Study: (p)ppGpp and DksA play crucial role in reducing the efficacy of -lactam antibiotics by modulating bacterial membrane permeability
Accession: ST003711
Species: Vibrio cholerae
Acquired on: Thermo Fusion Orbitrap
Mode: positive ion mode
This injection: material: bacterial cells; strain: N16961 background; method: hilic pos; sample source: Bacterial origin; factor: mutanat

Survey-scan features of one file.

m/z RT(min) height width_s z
558.4885 5.23 6.2e3 11 -
560.4856 5.23 5.5e3 27 -
528.3031 5.23 5.2e3 7 -
189.8900 5.23 5.1e3 34 -
338.1477 5.23 5.0e3 7 -
209.9962 5.23 5.0e3 11 -
427.3783 5.23 4.7e3 21 -
156.0422 5.26 7.3e4 18 1
114.8928 5.26 5.6e4 57 -
159.1128 5.26 4.2e4 7 -
260.1605 5.26 4.1e4 9 -
226.1914 5.26 4.0e4 9 -
472.3495 5.26 3.9e4 9 1
336.6907 5.26 2.6e4 46 -
141.1023 5.26 2.3e4 7 -
127.0503 5.26 2.2e4 16 -
452.6079 5.26 1.6e4 41 -
518.2823 5.26 1.3e4 11 -
486.3174 5.26 1.3e4 11 -
188.8252 5.26 1.3e4 48 -
246.1448 5.26 1.3e4 7 -
140.0683 5.26 1.2e4 14 -
302.7456 5.26 1.1e4 50 -
264.7554 5.26 1.1e4 45 -
526.5404 5.26 9.0e3 29 -
398.6441 5.26 8.3e3 25 -
340.6856 5.26 8.2e3 36 -
142.1227 5.26 7.6e3 7 -
299.9027 5.26 7.3e3 9 -
620.4417 5.26 6.0e3 21 -
618.4445 5.26 5.8e3 27 -
430.6170 5.26 5.0e3 18 -
616.4470 5.26 4.8e3 11 -
372.3191 5.26 4.5e3 21 -
113.1074 5.29 3.5e4 11 -
481.4001 5.29 2.9e4 7 1
104.0530 5.29 2.8e4 18 -
688.1562 5.29 2.5e4 9 -
362.7590 5.29 2.3e4 11 -
338.6880 5.29 1.9e4 45 -
468.5819 5.29 1.9e4 41 -
225.9701 5.29 1.1e4 16 -
466.5846 5.29 1.0e4 30 -
378.6752 5.29 9.9e3 41 -
542.5145 5.29 9.1e3 36 -
546.5092 5.29 8.0e3 39 -
408.6262 5.29 7.6e3 16 -
602.4704 5.29 5.8e3 29 -
306.2429 5.29 5.6e3 59 -
172.1696 5.32 2.9e4 7 -
469.3386 5.32 2.2e4 9 -
484.5559 5.32 1.0e4 37 -
599.4018 5.32 8.8e3 9 -
530.5351 5.32 6.7e3 36 -
516.7290 5.32 6.4e3 21 -
102.0551 5.32 6.3e3 16 -
283.9288 5.32 6.0e3 12 -
347.7357 5.32 4.7e3 25 -
228.8130 5.32 4.5e3 20 -
199.0012 5.35 6.9e4 14 -
197.0008 5.35 6.7e4 5 -
233.1496 5.35 5.8e4 9 -
339.2755 5.35 2.5e4 7 -
262.9719 5.35 1.9e4 9 -
313.1143 5.35 1.5e4 16 -
252.1706 5.35 1.3e4 9 -
300.9279 5.35 1.2e4 9 -
674.3715 5.35 1.2e4 7 -
518.7262 5.35 1.2e4 43 -
246.9980 5.35 1.1e4 9 -
230.0958 5.35 9.0e3 12 -
712.4850 5.35 7.5e3 7 -
372.6581 5.35 7.0e3 18 -
216.1595 5.35 6.9e3 7 -
165.1023 5.35 6.7e3 9 -
469.8306 5.35 6.4e3 13 -
152.0706 5.35 6.2e3 25 -
114.8939 5.38 2.7e4 52 -
162.0761 5.38 1.7e4 21 -
304.3000 5.38 1.5e4 9 -
525.8807 5.38 1.4e4 7 2
134.0812 5.38 1.2e4 11 -
358.8865 5.38 1.0e4 7 -
558.3135 5.38 1.0e4 9 -
618.3247 5.38 9.4e3 9 -
162.1125 5.38 9.4e3 12 -
152.1071 5.38 8.2e3 11 -
536.6974 5.38 7.6e3 41 -
228.1707 5.38 7.4e3 12 -
292.2200 5.38 5.8e3 53 -
158.1176 5.38 5.4e3 14 -
268.1041 5.41 7.1e4 7 -
473.2648 5.41 6.4e4 7 1
269.0881 5.41 4.8e4 7 -
302.1963 5.41 4.6e4 7 -
357.1882 5.41 4.0e4 7 -
334.1610 5.41 3.8e4 9 -
276.1078 5.41 2.9e4 11 -
327.1413 5.41 2.7e4 7 -
291.0700 5.41 2.0e4 14 -
